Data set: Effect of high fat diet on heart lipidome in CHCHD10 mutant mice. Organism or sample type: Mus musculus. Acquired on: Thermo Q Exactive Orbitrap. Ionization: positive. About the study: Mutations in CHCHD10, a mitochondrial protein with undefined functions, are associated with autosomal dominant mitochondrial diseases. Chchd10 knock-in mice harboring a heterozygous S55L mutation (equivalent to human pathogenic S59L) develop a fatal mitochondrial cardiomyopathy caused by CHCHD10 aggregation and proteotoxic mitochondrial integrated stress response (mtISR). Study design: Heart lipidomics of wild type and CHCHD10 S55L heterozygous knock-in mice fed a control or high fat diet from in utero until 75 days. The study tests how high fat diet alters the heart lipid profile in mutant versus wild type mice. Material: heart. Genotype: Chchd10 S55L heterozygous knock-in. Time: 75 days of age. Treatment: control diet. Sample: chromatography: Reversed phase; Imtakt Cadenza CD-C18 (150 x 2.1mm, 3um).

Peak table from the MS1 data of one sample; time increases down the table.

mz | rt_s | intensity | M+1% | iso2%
342.2993 | 357 | 3.6e5 | - | -
279.2312 | 359 | 1.0e6 | 22 | -
368.3153 | 359 | 5.1e5 | 20 | -
390.2965 | 359 | 3.0e5 | - | -
256.2992 | 360 | 1.2e6 | 21 | -
596.3538 | 360 | 1.0e6 | 28 | -
621.3320 | 360 | 7.6e5 | 35 | -
624.4665 | 360 | 5.7e5 | 40 | -
438.3574 | 360 | 3.3e5 | 17 | -
572.3700 | 361 | 2.5e6 | 31 | 8
610.3700 | 361 | 2.0e6 | 35 | 12
393.2388 | 361 | 4.5e5 | 30 | -
393.2967 | 361 | 3.6e5 | - | -
368.3514 | 362 | 2.7e6 | 20 | 2
360.3616 | 362 | 9.5e5 | 24 | -
580.4403 | 362 | 5.2e5 | - | -
688.5194 | 363 | 4.1e5 | - | -
568.3584 | 365 | 3.9e5 | - | -
540.4460 | 365 | 3.7e5 | - | -
584.4711 | 365 | 2.9e5 | - | -
551.3801 | 366 | 1.4e6 | 26 | -
614.4820 | 366 | 5.8e5 | 32 | -
629.3140 | 366 | 4.5e5 | - | -
612.3229 | 366 | 4.3e5 | - | -
567.3535 | 366 | 4.3e5 | - | -
560.3098 | 367 | 4.0e6 | 29 | 9
1043.7016 | 367 | 7.9e5 | 65 | -
582.3753 | 367 | 5.8e5 | - | -
504.3417 | 367 | 5.3e5 | - | -
787.6020 | 367 | 3.8e5 | - | -
580.3595 | 368 | 2.7e6 | 29 | -
496.4190 | 368 | 6.8e5 | - | -
399.3572 | 368 | 6.8e5 | - | -
454.2912 | 368 | 5.1e5 | - | -
636.3851 | 368 | 4.8e5 | - | -
536.4149 | 368 | 4.8e5 | - | -
524.3342 | 368 | 4.4e5 | - | -
810.5983 | 368 | 4.0e5 | - | -
1039.6664 | 369 | 2.8e6 | 70 | 25
478.3271 | 369 | 2.3e6 | 39 | -
603.2980 | 369 | 1.2e6 | 20 | -
765.9857 | 369 | 7.0e5 | - | -
644.4930 | 369 | 5.5e5 | - | -
1098.6276 | 369 | 4.5e5 | 56 | -
788.6119 | 369 | 4.4e5 | - | -
1029.6249 | 370 | 1.4e6 | 69 | -
580.2911 | 370 | 8.4e5 | 26 | -
515.3125 | 370 | 7.0e5 | - | -
638.2777 | 370 | 5.0e5 | - | -
651.4440 | 370 | 4.7e5 | - | -
597.2814 | 370 | 3.6e5 | - | -
586.3074 | 372 | 1.4e6 | - | -
415.3603 | 372 | 4.0e5 | - | -
596.2614 | 372 | 3.8e5 | - | -
760.5813 | 372 | 3.3e5 | - | -
594.3747 | 373 | 3.3e6 | 35 | -
530.3230 | 373 | 5.9e5 | - | -
548.3156 | 373 | 4.3e5 | - | -
537.2958 | 373 | 3.4e5 | - | -
600.4664 | 374 | 6.8e5 | - | -
570.4558 | 374 | 6.6e5 | - | -
674.4378 | 374 | 5.9e5 | - | -
1046.7111 | 375 | 2.4e6 | 47 | 24
1023.7228 | 375 | 6.0e5 | - | -
606.3746 | 375 | 3.4e5 | - | -
636.4772 | 375 | 3.3e5 | - | -
1024.7290 | 376 | 6.2e6 | 55 | 23
620.3906 | 376 | 7.4e5 | 49 | -
487.3514 | 377 | 6.1e6 | 29 | 5
1079.7703 | 377 | 3.7e6 | 53 | 17
1056.7828 | 377 | 1.1e6 | - | -
566.3471 | 377 | 9.6e5 | - | -
346.3322 | 377 | 9.2e5 | - | -
526.4303 | 377 | 7.4e5 | - | -
636.3579 | 377 | 6.7e5 | 48 | -
482.4044 | 377 | 6.6e5 | - | -
1015.7416 | 377 | 6.5e5 | 60 | -
613.3511 | 377 | 6.3e5 | - | -
550.3500 | 377 | 6.0e5 | - | -
684.5035 | 377 | 5.8e5 | - | -
293.2466 | 377 | 5.8e5 | - | -
1037.7245 | 377 | 4.2e5 | - | -
486.3447 | 377 | 4.2e5 | - | -
671.3362 | 377 | 3.7e5 | - | -
1050.7445 | 379 | 5.5e6 | 64 | 26
548.3699 | 379 | 3.4e6 | 36 | 85
1072.7268 | 379 | 2.3e6 | 64 | 18
619.3667 | 379 | 1.1e6 | 25 | -
527.3854 | 379 | 1.0e6 | - | -
1043.7005 | 379 | 8.9e5 | 68 | -
652.4166 | 379 | 4.9e5 | 54 | -
339.2882 | 379 | 4.5e5 | - | -
1008.6967 | 379 | 3.9e5 | - | -
629.3146 | 379 | 3.6e5 | - | -
510.3368 | 379 | 3.3e5 | - | -
1078.7645 | 379 | 3.2e5 | - | -
560.3097 | 380 | 4.6e6 | 28 | 10
286.3096 | 380 | 2.1e6 | 22 | -
595.3160 | 380 | 1.0e6 | 35 | -
511.3876 | 380 | 9.6e5 | - | -
556.4401 | 380 | 9.3e5 | 29 | -
1065.6831 | 380 | 4.2e5 | - | -
1004.6643 | 381 | 6.5e5 | - | -
982.6818 | 381 | 5.3e5 | - | -
509.3012 | 381 | 3.4e5 | - | -
313.2728 | 382 | 5.9e5 | 21 | -
450.3571 | 382 | 5.2e5 | 35 | -
463.1299 | 382 | 5.0e5 | 39 | -
480.1568 | 382 | 3.6e5 | 40 | -
371.1006 | 382 | 3.0e5 | - | -
997.6209 | 382 | 3.0e5 | 80 | -
476.2738 | 383 | 3.9e6 | 22 | 4
414.3567 | 383 | 1.1e6 | 25 | -
436.2809 | 383 | 6.7e5 | 25 | -
492.2476 | 383 | 6.0e5 | 18 | -
907.5762 | 383 | 4.9e5 | - | -
445.1192 | 383 | 3.4e5 | - | -
929.5571 | 383 | 3.0e5 | 57 | -
621.3318 | 384 | 2.6e6 | 32 | 6
498.2556 | 384 | 8.7e5 | 32 | -
643.3136 | 384 | 7.9e5 | 32 | -
309.2417 | 386 | 1.8e6 | - | -
496.3982 | 386 | 1.6e6 | 29 | -
512.4149 | 386 | 8.3e5 | 24 | -
608.3905 | 386 | 5.9e5 | 40 | -
277.2156 | 386 | 5.1e5 | 19 | -
415.3881 | 387 | 5.0e5 | 28 | -
319.2236 | 387 | 3.4e5 | 20 | -
666.4324 | 388 | 2.4e6 | 41 | 8
622.4065 | 388 | 1.6e6 | 31 | 7
392.3122 | 388 | 9.0e5 | 35 | -
638.4379 | 388 | 8.5e5 | 37 | -
408.2864 | 388 | 7.7e5 | 24 | -
940.6361 | 388 | 5.3e5 | 43 | -
962.6175 | 388 | 3.6e5 | - | -
531.3152 | 389 | 1.8e6 | 27 | 5
478.3882 | 389 | 1.3e6 | 29 | 6
440.3724 | 389 | 1.1e6 | 27 | -
688.4143 | 389 | 6.5e5 | 32 | -
593.2858 | 389 | 3.9e5 | 26 | -
564.3651 | 389 | 3.1e5 | - | -
486.3453 | 390 | 4.1e6 | - | -
973.6953 | 390 | 3.9e6 | 53 | 18
525.3081 | 390 | 2.3e6 | - | -
995.6773 | 390 | 2.2e6 | 42 | 13
540.3650 | 390 | 2.1e6 | 30 | 9
469.3409 | 390 | 1.2e6 | 27 | -
346.3324 | 390 | 9.7e5 | 26 | -
1017.6585 | 390 | 8.1e5 | 48 | 17
508.3269 | 390 | 6.5e5 | - | -
538.3488 | 390 | 5.8e5 | 41 | -
562.3470 | 390 | 4.9e5 | 30 | -
972.6891 | 390 | 4.3e5 | - | -
672.4222 | 390 | 3.7e5 | 37 | -
310.2450 | 390 | 3.5e5 | - | -
1011.6469 | 390 | 3.1e5 | 53 | -
376.3177 | 391 | 5.0e6 | 27 | 3
548.3701 | 391 | 3.5e6 | 33 | -
392.2919 | 391 | 1.9e6 | 32 | 7
319.2989 | 391 | 1.5e6 | 24 | -
966.6511 | 391 | 1.4e6 | 46 | 13
468.3887 | 391 | 8.1e5 | 25 | -
988.6325 | 391 | 6.5e5 | 53 | -
398.3731 | 391 | 5.4e5 | 25 | -
547.2897 | 391 | 3.4e5 | - | -
502.2893 | 393 | 1.9e6 | 24 | -
399.3937 | 393 | 1.2e6 | 27 | -
570.3519 | 393 | 5.4e5 | 37 | -
438.3781 | 393 | 4.5e5 | 38 | -
518.2653 | 393 | 3.9e5 | 22 | -
692.4479 | 394 | 3.3e5 | 49 | -
524.2716 | 394 | 3.2e5 | 20 | -
648.4224 | 394 | 2.9e5 | 44 | -
502.3256 | 395 | 8.6e5 | 26 | -
1109.6605 | 395 | 6.4e5 | 57 | 21
1087.6781 | 395 | 5.0e5 | 50 | -
518.3004 | 395 | 3.7e5 | - | -
601.3337 | 396 | 4.8e6 | 29 | 8
341.3043 | 396 | 1.2e6 | 23 | -
645.2975 | 396 | 8.0e5 | 32 | -
639.2869 | 396 | 4.4e5 | 25 | -
565.3133 | 396 | 3.1e5 | - | -
623.3157 | 397 | 3.2e6 | 29 | 7
441.2393 | 397 | 8.9e5 | 35 | -
403.2836 | 397 | 6.2e5 | 27 | -
719.4222 | 397 | 4.4e5 | 42 | -
312.3619 | 397 | 3.8e5 | 25 | -
742.4994 | 397 | 3.4e5 | 43 | -
714.4674 | 398 | 2.1e6 | 44 | 10
424.3623 | 398 | 6.7e5 | 16 | -
735.3968 | 398 | 4.7e5 | 43 | -
636.4225 | 400 | 1.1e6 | 42 | -
1061.5619 | 400 | 4.4e5 | 58 | -
675.2597 | 401 | 6.2e6 | 35 | 12
697.3601 | 401 | 4.9e6 | 41 | 12
724.4085 | 401 | 4.5e6 | 39 | 12
526.3132 | 401 | 4.1e6 | 25 | 5
597.3323 | 401 | 3.5e6 | 34 | 6
681.3415 | 401 | 2.2e6 | - | -
696.3788 | 401 | 1.9e6 | - | -
700.3124 | 401 | 1.8e6 | 40 | 11
619.3141 | 401 | 1.1e6 | 32 | -
548.2948 | 401 | 8.9e5 | 28 | -
695.3568 | 401 | 6.8e5 | - | -
658.5087 | 401 | 5.0e5 | 41 | -
786.5982 | 401 | 4.3e5 | - | -
678.3309 | 401 | 4.1e5 | - | -
792.4098 | 401 | 3.9e5 | 45 | -
570.2772 | 401 | 3.3e5 | 27 | -
878.5805 | 401 | 3.2e5 | 44 | -
374.3021 | 402 | 4.2e6 | 25 | -
335.2936 | 402 | 3.6e6 | 24 | 3
710.3927 | 402 | 1.4e6 | 40 | 11
397.3780 | 402 | 1.2e6 | 24 | -
390.2758 | 402 | 1.2e6 | - | -
453.4405 | 402 | 8.7e5 | 25 | -
1010.5990 | 402 | 8.0e5 | 57 | -
439.4249 | 402 | 6.2e5 | 25 | -
396.3577 | 402 | 5.1e5 | 26 | -
680.3466 | 402 | 4.4e5 | - | -
581.2417 | 402 | 3.9e5 | 31 | -
395.3514 | 402 | 3.2e5 | - | -
788.6129 | 403 | 3.8e5 | - | -
358.3671 | 404 | 3.0e6 | 22 | 4
506.3600 | 404 | 1.2e6 | 29 | -
661.2953 | 404 | 5.6e5 | 25 | 12
482.3598 | 406 | 6.2e6 | 26 | 5
645.3299 | 406 | 3.5e6 | 32 | 6
425.2653 | 406 | 1.0e6 | 28 | -
667.3119 | 406 | 7.6e5 | 33 | -
504.3410 | 406 | 4.1e5 | 26 | -
420.3101 | 406 | 4.0e5 | 33 | -
532.3366 | 407 | 8.6e5 | 29 | -
504.4039 | 407 | 3.8e5 | 40 | -
324.2892 | 408 | 5.3e5 | 22 | -
536.3708 | 413 | 6.5e5 | 32 | -
438.2974 | 414 | 5.8e6 | 23 | 4
650.4386 | 414 | 3.4e6 | 37 | 9
508.3761 | 414 | 2.2e6 | 31 | 4
460.2794 | 414 | 1.2e6 | 23 | -
482.2616 | 414 | 4.7e5 | 21 | -
694.4282 | 415 | 4.0e5 | 43 | -
649.3637 | 420 | 1.4e6 | 35 | 9
671.3456 | 420 | 3.9e5 | 36 | -
676.4538 | 421 | 4.2e5 | 40 | -
468.3075 | 422 | 6.0e5 | 28 | -
508.2768 | 422 | 3.3e5 | 26 | -
401.2657 | 422 | 3.2e5 | 29 | -
464.3128 | 424 | 4.0e6 | 27 | 4
486.2949 | 424 | 7.7e5 | 25 | -
420.3314 | 425 | 7.1e5 | 22 | -
846.5478 | 425 | 3.9e5 | 61 | -
280.2631 | 425 | 3.1e5 | 24 | -
808.5684 | 426 | 5.8e5 | 46 | -
353.3239 | 426 | 5.6e5 | - | -
377.2656 | 426 | 4.0e5 | - | -
311.2576 | 428 | 1.2e6 | 22 | -
638.4020 | 430 | 1.9e6 | 35 | 8
546.3526 | 430 | 1.7e6 | 31 | 4
624.3865 | 430 | 4.6e5 | 34 | -
338.3413 | 430 | 4.2e5 | 22 | -
562.3280 | 431 | 4.0e5 | 31 | -
511.3176 | 433 | 4.4e5 | 31 | -
270.3151 | 435 | 1.2e6 | 20 | -
550.3865 | 435 | 6.4e5 | 26 | 7
563.2649 | 435 | 4.9e5 | 35 | 7
610.4079 | 437 | 3.5e5 | 28 | -
480.4043 | 438 | 4.3e6 | 33 | -
472.3993 | 438 | 1.5e6 | 32 | 5
327.3002 | 438 | 5.8e5 | 20 | -
377.2658 | 438 | 5.4e5 | 21 | -
326.3777 | 439 | 3.1e5 | 24 | -
608.3916 | 443 | 1.2e6 | 48 | -
498.4145 | 443 | 1.1e6 | 31 | -
354.3361 | 443 | 5.1e5 | 29 | -
872.6279 | 444 | 5.9e5 | 42 | -
537.3336 | 444 | 5.2e5 | 34 | -
385.2877 | 444 | 3.3e5 | - | -
355.0691 | 444 | 3.1e5 | - | -
554.1755 | 445 | 1.2e6 | 45 | 30
666.3089 | 445 | 5.7e5 | - | -
515.3517 | 445 | 5.1e5 | - | -
596.3544 | 445 | 3.9e5 | - | -
680.4767 | 445 | 3.9e5 | - | -
628.4973 | 445 | 3.8e5 | - | -
622.4068 | 447 | 2.9e6 | 36 | -
608.3233 | 447 | 9.5e5 | - | -
371.1003 | 447 | 7.0e5 | - | -
648.4223 | 447 | 6.2e5 | - | -
442.3880 | 447 | 6.0e5 | - | -
632.3334 | 447 | 5.6e5 | - | -
630.3058 | 447 | 4.2e5 | - | -
808.0323 | 448 | 2.2e6 | 64 | -
1085.6882 | 448 | 2.2e6 | 49 | 18
614.3396 | 448 | 1.9e6 | 34 | -
1154.6919 | 448 | 9.0e5 | 47 | -
552.3289 | 448 | 5.7e5 | - | -
805.0252 | 448 | 5.7e5 | - | -
626.2951 | 448 | 5.2e5 | - | -
554.3353 | 448 | 4.3e5 | - | -
690.4674 | 448 | 3.9e5 | - | -
506.3594 | 449 | 2.0e6 | 32 | -
543.3416 | 449 | 9.1e5 | 81 | -
1070.2160 | 449 | 7.3e5 | - | -
637.3396 | 449 | 5.0e5 | - | -
341.3041 | 449 | 4.4e5 | - | -
679.4755 | 450 | 1.0e6 | - | -
482.3244 | 450 | 1.0e6 | - | -
374.3620 | 450 | 8.9e5 | - | -
786.5985 | 450 | 6.1e5 | - | -
550.8270 | 450 | 4.4e5 | 95 | -
780.5557 | 450 | 4.3e5 | 98 | -
682.3273 | 450 | 4.3e5 | - | -
788.5416 | 450 | 4.1e5 | 54 | -
687.2784 | 450 | 4.1e5 | - | -
427.3892 | 450 | 3.9e5 | - | -
487.2773 | 450 | 3.8e5 | - | -
524.6873 | 450 | 3.3e5 | - | -
631.3291 | 451 | 1.6e6 | - | -
828.6023 | 451 | 1.1e6 | 45 | -
680.4470 | 451 | 5.7e5 | - | -
549.3598 | 451 | 5.6e5 | - | -
647.3019 | 451 | 4.0e5 | - | -
624.2959 | 451 | 3.6e5 | - | -
572.3672 | 452 | 8.6e5 | 29 | -
604.3093 | 452 | 4.6e5 | - | -
956.5860 | 452 | 4.0e5 | - | -
814.5568 | 452 | 3.9e5 | - | -
733.4359 | 452 | 3.9e5 | - | -
582.4211 | 452 | 3.5e5 | 58 | -
678.4689 | 454 | 4.2e5 | - | -
364.3567 | 454 | 3.2e5 | - | -
649.3637 | 455 | 9.0e5 | 33 | -
584.4730 | 455 | 3.3e5 | 24 | -
809.5769 | 456 | 3.3e5 | 91 | -
784.5770 | 457 | 2.1e6 | 44 | -
830.5525 | 457 | 7.0e5 | 45 | -
714.5350 | 457 | 4.0e5 | 47 | -
300.2893 | 460 | 8.4e5 | 17 | -
666.4696 | 461 | 4.1e5 | 42 | -
694.4644 | 462 | 1.4e6 | 41 | 10
442.3886 | 462 | 5.5e5 | 29 | -
376.3181 | 463 | 1.6e6 | 24 | 3
399.3939 | 463 | 4.7e5 | 29 | -
540.4461 | 463 | 3.2e5 | 33 | -
354.3361 | 464 | 3.2e6 | 27 | 3
392.2921 | 464 | 5.4e5 | - | -
468.4042 | 464 | 4.0e5 | 37 | -
395.3632 | 464 | 2.9e5 | 25 | -
740.5508 | 466 | 3.0e6 | 41 | 11
650.4384 | 466 | 8.8e5 | 42 | 9
380.3517 | 466 | 6.2e5 | 24 | -
670.5100 | 466 | 5.5e5 | 35 | -
627.6753 | 466 | 3.8e5 | 37 | -
963.6396 | 467 | 2.0e6 | 49 | 18
985.6216 | 467 | 1.2e6 | 56 | 18
520.2802 | 467 | 1.1e6 | 25 | 7
464.3130 | 467 | 9.7e5 | 29 | 6
341.3045 | 467 | 8.5e5 | 21 | -
1007.6034 | 467 | 6.8e5 | 54 | 19
1029.5855 | 467 | 3.3e5 | 69 | -
588.2580 | 467 | 3.0e5 | 37 | -
526.2874 | 468 | 2.3e6 | 26 | 5
336.3255 | 468 | 1.7e6 | 24 | 3
319.2990 | 468 | 4.2e5 | 23 | -
542.2614 | 468 | 3.8e5 | 28 | -
594.2750 | 468 | 3.2e5 | - | -
611.2654 | 469 | 3.5e5 | - | -
508.3396 | 472 | 4.2e5 | 42 | -
326.3050 | 473 | 1.3e6 | 23 | -
828.5378 | 473 | 6.6e5 | 48 | -
340.3935 | 473 | 3.4e5 | 26 | -
496.4204 | 473 | 3.3e5 | 29 | -
696.5252 | 474 | 4.1e6 | 38 | 10
626.4834 | 474 | 5.0e5 | 31 | -
342.3728 | 475 | 3.7e5 | 25 | -
664.4545 | 476 | 5.9e5 | 40 | 8
538.3867 | 479 | 8.6e5 | 33 | -
480.4048 | 480 | 6.2e5 | 33 | -
625.3646 | 483 | 2.1e6 | 33 | 7
647.3467 | 483 | 6.0e5 | 33 | -
508.3763 | 483 | 4.6e5 | 32 | -
652.4993 | 484 | 4.5e6 | 37 | 9
651.3802 | 484 | 2.8e6 | 37 | 8
673.3621 | 485 | 7.7e5 | 38 | 8
582.4576 | 485 | 3.4e5 | 35 | -
608.4731 | 494 | 3.8e6 | 37 | 8
379.2816 | 495 | 3.4e5 | 21 | -
441.2521 | 495 | 3.4e5 | 21 | -
538.3865 | 496 | 4.1e6 | 31 | 6
678.4698 | 496 | 2.7e6 | 40 | 9
560.3682 | 496 | 3.1e5 | 35 | -
510.3916 | 497 | 1.0e6 | 28 | 8
282.2788 | 497 | 9.2e5 | 20 | -
339.2890 | 497 | 3.5e5 | 25 | -
408.3079 | 499 | 1.2e6 | 24 | -
431.3837 | 499 | 7.4e5 | 29 | -
444.3308 | 499 | 3.1e5 | 28 | -
424.2817 | 500 | 5.2e5 | 28 | -
563.3488 | 500 | 3.6e5 | 34 | -
